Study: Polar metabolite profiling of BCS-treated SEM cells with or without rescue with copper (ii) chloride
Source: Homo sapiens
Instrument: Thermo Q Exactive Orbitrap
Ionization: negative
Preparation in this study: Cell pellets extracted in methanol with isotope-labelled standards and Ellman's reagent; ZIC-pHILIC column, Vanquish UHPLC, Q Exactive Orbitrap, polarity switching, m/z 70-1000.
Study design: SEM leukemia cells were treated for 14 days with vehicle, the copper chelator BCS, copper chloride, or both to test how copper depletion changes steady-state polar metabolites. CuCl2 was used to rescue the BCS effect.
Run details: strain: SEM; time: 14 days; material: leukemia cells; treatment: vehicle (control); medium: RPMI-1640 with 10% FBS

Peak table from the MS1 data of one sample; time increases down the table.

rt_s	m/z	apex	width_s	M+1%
572	353.054	3.3e5	52	-
572	265.057	6.0e5	29	11
572	211.025	4.9e5	13	-
572	250.020	4.3e5	9	-
572	212.057	4.2e5	57	-
572	272.089	4.0e5	39	-
572	319.080	3.8e5	10	-
572	377.073	3.6e5	15	21
572	159.041	3.5e5	36	-
572	682.133	3.3e5	12	26
572	272.041	2.8e5	18	-
572	177.041	2.7e5	19	-
572	372.971	2.3e5	15	-
572	241.036	2.3e5	13	-
572	389.074	2.3e5	19	12
572	262.057	2.0e5	15	-
572	100.040	2.0e5	21	-
572	309.019	1.9e5	9	-
572	146.025	1.8e5	45	-
572	249.062	1.8e5	13	-
572	184.979	1.8e5	12	-
572	343.993	1.7e5	11	-
572	128.030	1.7e5	6	-
572	256.046	1.6e5	10	-
572	359.045	1.6e5	8	-
572	137.036	1.6e5	68	-
572	231.051	1.6e5	15	-
572	239.020	1.5e5	27	-
572	144.111	1.5e5	68	-
572	294.994	1.4e5	17	-
572	419.084	1.2e5	16	-
572	179.035	1.1e5	15	-
572	226.036	1.1e5	24	-
572	363.057	1.0e5	15	-
572	488.162	1.0e5	9	-
572	253.036	9.9e4	4	-
572	159.103	9.7e4	12	-
573	323.042	4.6e5	12	-
573	305.052	4.2e5	33	-
573	265.083	3.3e5	9	10
573	396.998	2.1e5	7	-
573	531.976	1.3e5	10	-
574	168.028	1.8e6	15	7
574	104.035	8.5e5	13	-
574	331.046	3.1e5	12	-
574	227.067	3.1e5	9	-
574	341.052	3.1e5	13	25
574	349.020	2.4e5	8	-
574	357.134	2.2e5	12	-
574	293.099	2.2e5	12	-
574	229.959	2.2e5	20	-
574	353.037	2.1e5	10	-
574	321.047	1.9e5	16	-
574	144.067	1.8e5	21	-
574	317.052	1.7e5	45	-
574	278.060	1.6e5	42	-
574	333.068	1.6e5	19	-
574	453.089	1.5e5	16	-
574	401.073	1.4e5	16	-
574	281.051	1.3e5	37	-
574	186.026	1.3e5	9	-
574	180.989	1.2e5	6	-
574	117.056	1.0e5	15	-
574	393.068	1.0e5	13	-
574	423.055	9.9e4	6	-
575	361.078	2.9e5	13	7
575	405.067	1.8e5	18	15
575	147.043	8.9e5	10	-
575	74.025	7.3e5	13	-
575	331.055	5.7e5	9	-
575	383.084	4.6e5	6	14
575	228.051	4.3e5	9	-
575	134.049	4.2e5	12	-
575	235.046	3.9e5	32	-
575	232.046	3.0e5	12	-
575	151.056	2.8e5	6	-
575	327.997	2.8e5	9	-
575	345.083	2.4e5	9	-
575	189.041	2.0e5	19	-
575	202.072	1.8e5	6	-
575	320.081	1.7e5	7	-
575	381.105	1.6e5	9	-
575	321.096	1.5e5	12	-
575	127.076	1.4e5	142	-
575	359.063	1.4e5	17	-
575	220.147	1.4e5	16	-
575	77.028	1.4e5	9	-
575	274.057	1.4e5	12	-
575	250.093	1.2e5	9	-
575	163.076	1.2e5	7	-
575	357.047	1.2e5	16	-
575	291.084	1.1e5	9	-
575	337.078	1.0e5	7	-
576	290.052	1.7e6	12	11
576	143.108	1.4e6	216	-
576	293.052	9.5e5	14	12
576	246.062	8.1e5	13	10
576	149.024	5.5e5	30	-
576	108.042	3.5e5	13	-
576	221.030	3.3e5	10	-
576	498.148	2.6e5	6	13
576	365.073	2.4e5	12	-
576	307.031	2.3e5	9	-
576	407.084	2.2e5	38	16
576	142.015	2.1e5	15	-
576	245.078	2.0e5	9	-
576	373.078	1.7e5	14	-
576	299.041	1.7e5	16	-
576	184.062	1.7e5	21	-
576	419.094	1.6e5	6	-
576	145.192	1.6e5	6	-
576	96.009	1.6e5	52	-
576	329.061	1.4e5	10	-
576	185.046	1.4e5	39	-
576	303.036	1.3e5	15	-
576	123.045	1.2e5	36	-
576	399.058	1.1e5	13	-
576	367.068	1.1e5	9	-
576	170.028	1.0e5	31	-
578	369.047	6.2e5	12	21
578	255.015	5.1e5	24	-
578	277.057	1.3e6	41	-
578	287.041	3.3e5	16	-
578	319.067	2.3e5	18	-
578	289.068	2.3e5	9	-
578	205.036	2.2e5	21	-
578	230.078	2.1e5	10	-
578	476.165	2.1e5	6	-
578	184.002	2.0e5	16	-
578	327.036	2.0e5	13	-
578	205.160	2.0e5	408	-
578	267.072	1.9e5	9	-
578	183.030	1.9e5	49	-
578	146.907	1.6e5	6	-
578	326.073	1.5e5	15	-
578	269.030	1.3e5	14	-
578	83.014	1.3e5	52	-
578	355.068	1.3e5	13	-
578	232.083	1.2e5	6	-
578	126.020	1.1e5	22	-
578	189.052	1.1e5	16	-
578	226.018	9.8e4	4	-
578	431.031	9.8e4	9	-
579	681.218	2.4e5	7	41
579	329.112	1.8e6	9	10
579	102.020	5.6e5	22	-
579	659.233	4.6e5	6	24
579	146.000	4.3e5	7	-
579	166.044	3.7e5	19	-
579	143.071	3.0e5	612	-
579	397.115	2.5e5	7	-
579	291.036	2.3e5	18	-
579	271.046	1.8e5	40	-
579	207.051	1.5e5	15	-
579	150.002	1.2e5	18	-
581	162.041	9.9e5	27	-
581	181.014	5.4e5	13	-
581	351.094	3.9e5	6	-
581	129.056	3.9e5	609	-
581	131.035	3.2e5	27	-
581	227.020	2.6e5	12	-
581	154.028	1.7e5	12	-
581	199.098	1.5e5	136	-
581	435.079	1.0e5	27	-
582	336.075	9.9e4	22	-
582	130.051	1.1e6	6	8
582	695.249	4.4e5	7	23
582	98.025	2.2e5	155	-
582	134.046	1.3e5	6	-
582	276.044	1.2e5	15	-
582	187.061	9.6e4	10	-
584	534.160	1.4e5	8	20
584	278.047	1.3e5	10	12
584	78.959	1.7e6	15	-
584	122.985	1.4e6	12	-
584	168.043	1.3e6	13	-
584	152.012	1.2e6	15	-
584	95.962	4.4e5	15	-
584	228.064	3.6e5	9	-
584	218.067	3.2e5	12	-
584	159.030	2.8e5	18	-
584	218.035	2.6e5	12	-
584	137.024	2.4e5	33	-
584	226.049	2.3e5	12	-
584	878.316	1.6e5	7	-
584	112.040	1.3e5	9	-
584	578.032	1.1e5	16	-
585	275.041	1.0e6	18	-
585	280.036	1.3e6	9	6
585	548.190	6.6e5	8	17
585	427.126	4.3e5	10	18
585	114.020	3.3e5	12	-
585	242.080	3.3e5	12	-
585	365.125	2.5e5	10	9
585	731.260	2.3e5	7	-
585	178.036	2.0e5	15	-
585	156.030	2.0e5	10	-
585	160.062	1.6e5	9	-
585	146.025	1.6e5	70	-
585	243.051	1.6e5	16	-
585	116.035	1.4e5	33	-
585	175.038	1.1e5	7	-
585	169.098	1.0e5	10	-
587	283.067	3.5e5	15	7
587	88.040	3.0e5	15	-
587	343.092	1.7e5	11	-
587	449.108	1.6e5	9	-
587	98.967	1.4e5	81	-
587	112.986	1.3e5	94	-
587	174.947	1.1e5	9	-
587	170.009	9.8e4	12	-
588	131.083	2.7e5	10	-
588	185.969	2.2e5	34	-
588	135.045	9.9e4	9	-
590	337.078	9.9e4	10	-
591	300.049	4.7e5	10	-
591	391.089	3.9e5	30	23
591	293.030	1.0e5	12	-
591	201.041	5.2e5	12	-
591	869.193	3.0e5	9	37
591	247.093	2.1e5	10	-
591	374.086	1.9e5	24	-
591	185.118	1.9e5	126	-
591	186.953	1.8e5	15	-
591	259.057	1.7e5	9	-
591	92.022	1.2e5	18	-
593	686.125	1.9e6	11	29
593	134.047	5.2e5	22	-
593	689.130	2.5e5	9	32
593	203.020	2.0e5	22	-
593	563.986	1.9e5	14	-
593	364.070	1.8e5	24	-
593	154.947	1.7e5	15	-
593	469.084	1.6e5	9	-
593	136.040	1.2e5	12	-
593	232.925	1.1e5	4	-
594	461.074	1.1e5	12	-
594	708.106	1.8e5	10	-
594	334.126	1.3e5	10	-
594	110.991	1.3e5	84	-
594	209.009	1.3e5	13	-
594	303.045	1.2e5	21	-
594	297.026	1.2e5	21	-
594	440.029	1.1e5	10	-
594	291.084	1.0e5	12	-
596	123.999	1.0e6	13	-
596	525.036	7.3e5	15	22
596	197.057	3.0e5	10	-
596	202.036	2.8e5	10	-
596	154.996	2.5e5	7	-
596	252.525	2.2e5	6	-
596	260.071	1.9e5	9	-
596	354.073	1.8e5	11	-
596	503.353	1.7e5	7	-
596	371.020	1.5e5	11	-
596	127.040	1.4e5	137	-
596	459.065	1.3e5	12	-
596	476.084	1.1e5	13	-
596	114.056	1.0e5	10	-
596	564.989	9.7e4	10	-
597	412.064	1.8e5	12	-
597	474.084	1.8e5	14	-
597	364.038	1.7e5	12	-
597	678.078	1.5e5	9	-
597	475.077	1.0e5	13	-
597	236.037	7.2e5	12	-
597	252.021	3.1e5	4	-
597	175.018	2.3e5	9	-
597	286.050	1.7e5	12	-
597	586.993	1.6e5	29	31
597	125.766	1.5e5	12	-
597	179.046	1.5e5	9	-
597	154.995	1.4e5	7	-
597	122.991	1.4e5	13	-
597	566.981	1.2e5	10	-
597	160.007	1.2e5	9	-
597	683.060	1.1e5	9	-
597	159.103	1.0e5	7	-
598	343.020	2.2e5	9	-
599	675.073	1.2e6	9	29
599	473.081	1.2e6	13	-
599	247.046	1.0e6	10	9
599	219.051	6.2e5	15	-
599	503.085	5.3e5	10	-
599	221.030	2.7e5	9	-
599	489.075	2.7e5	13	-
599	226.083	2.7e5	9	-
599	503.104	2.2e5	9	-
599	203.056	2.1e5	13	-
599	858.140	2.0e5	10	-
599	502.753	1.6e5	6	-
599	212.020	1.5e5	10	-
599	320.042	1.5e5	6	-
599	213.186	1.4e5	529	-
599	541.010	1.3e5	14	-
599	309.061	1.3e5	11	-
599	155.071	1.2e5	355	-
599	130.051	1.2e5	6	-
599	244.034	1.1e5	4	-
599	558.976	1.0e5	12	-
600	381.045	8.1e5	12	12
600	141.019	2.0e5	10	-
600	106.996	1.4e5	12	-
600	192.988	1.3e5	10	-
600	341.109	1.1e5	10	-
602	261.061	3.1e5	21	-
602	125.024	3.0e5	16	-
602	259.009	1.7e5	7	-
602	697.055	1.7e5	11	-
602	717.068	1.6e5	10	-
602	220.147	1.5e5	13	-
602	337.041	1.2e5	17	-
603	319.040	1.1e5	11	-
603	425.003	2.5e5	16	-
603	261.073	1.5e5	12	-
603	259.022	1.4e5	10	-
603	135.045	1.3e5	9	-
603	150.002	9.8e4	7	-
604	410.047	7.9e5	18	-
604	421.073	1.0e5	18	-
605	148.033	1.6e6	10	-
605	99.009	1.2e6	13	-
605	390.037	6.5e5	19	-
605	383.064	5.8e5	21	-
605	428.057	5.7e5	15	33
605	269.030	1.1e5	24	-
605	91.040	1.0e5	12	-
606	382.080	2.7e5	16	-
606	443.013	2.3e5	18	-
606	408.047	1.4e6	18	-
606	85.029	1.3e6	22	-
606	245.030	9.6e5	15	12
606	133.014	3.4e5	13	-
606	217.016	2.4e5	22	-
606	194.018	2.1e5	12	-
606	584.125	2.0e5	12	23
606	133.087	1.2e5	79	-
606	129.024	1.1e5	9	-
608	152.981	4.1e5	22	-
608	566.114	2.3e5	9	19
608	382.068	1.5e5	16	-
608	361.040	1.5e5	12	-
608	281.028	1.4e5	15	-
608	441.070	1.3e5	17	-
608	96.009	1.2e5	72	-
608	423.059	1.0e5	8	-
609	423.039	4.0e5	12	-
609	426.057	1.1e6	15	-
609	83.014	4.7e5	21	-
609	441.050	2.6e5	12	20
609	130.999	2.1e5	25	-
609	411.048	2.1e5	16	-
609	343.029	1.9e5	15	-
609	197.009	1.6e5	24	-
610	365.054	1.6e6	11	15
610	346.047	2.2e5	9	-
610	425.038	1.8e5	27	-
610	323.029	1.6e5	12	-
610	441.047	1.4e5	13	36
610	225.040	9.8e4	15	-
611	99.009	1.3e6	12	-
611	347.043	1.1e6	9	10
611	379.033	4.2e5	13	-
611	364.057	4.2e5	10	-
611	403.033	2.9e5	10	8
611	294.994	2.5e5	33	9
611	248.973	2.4e5	6	-
611	403.062	2.2e5	15	-
611	303.053	2.0e5	6	-
611	346.056	2.0e5	10	-
611	335.042	1.8e5	13	26
611	435.058	1.6e5	12	-
611	169.016	1.2e5	7	-
611	321.064	1.2e5	9	-
611	313.044	1.2e5	8	-
611	487.021	1.1e5	15	-
611	251.004	1.1e5	11	-
611	640.033	1.1e5	9	-
611	466.002	1.1e5	16	-
612	371.047	2.2e5	15	-
612	73.029	3.6e5	33	-
612	820.088	2.8e5	10	25
612	147.036	2.0e5	7	-
612	389.057	1.8e5	12	-
612	147.024	1.8e5	9	-
612	139.004	1.8e5	18	-
612	385.022	1.7e5	10	-
612	74.991	1.7e5	45	-
612	258.038	1.6e5	9	-
612	124.023	1.6e5	93	-
612	103.040	1.5e5	27	-
612	218.039	1.4e5	27	-
612	409.064	1.4e5	13	-
612	177.092	1.3e5	90	-
613	397.043	5.3e5	12	-
613	396.047	1.3e5	10	-
613	378.036	1.1e5	13	-
613	76.970	6.4e5	193	-
613	113.024	6.2e5	15	-
613	195.030	2.8e5	13	-
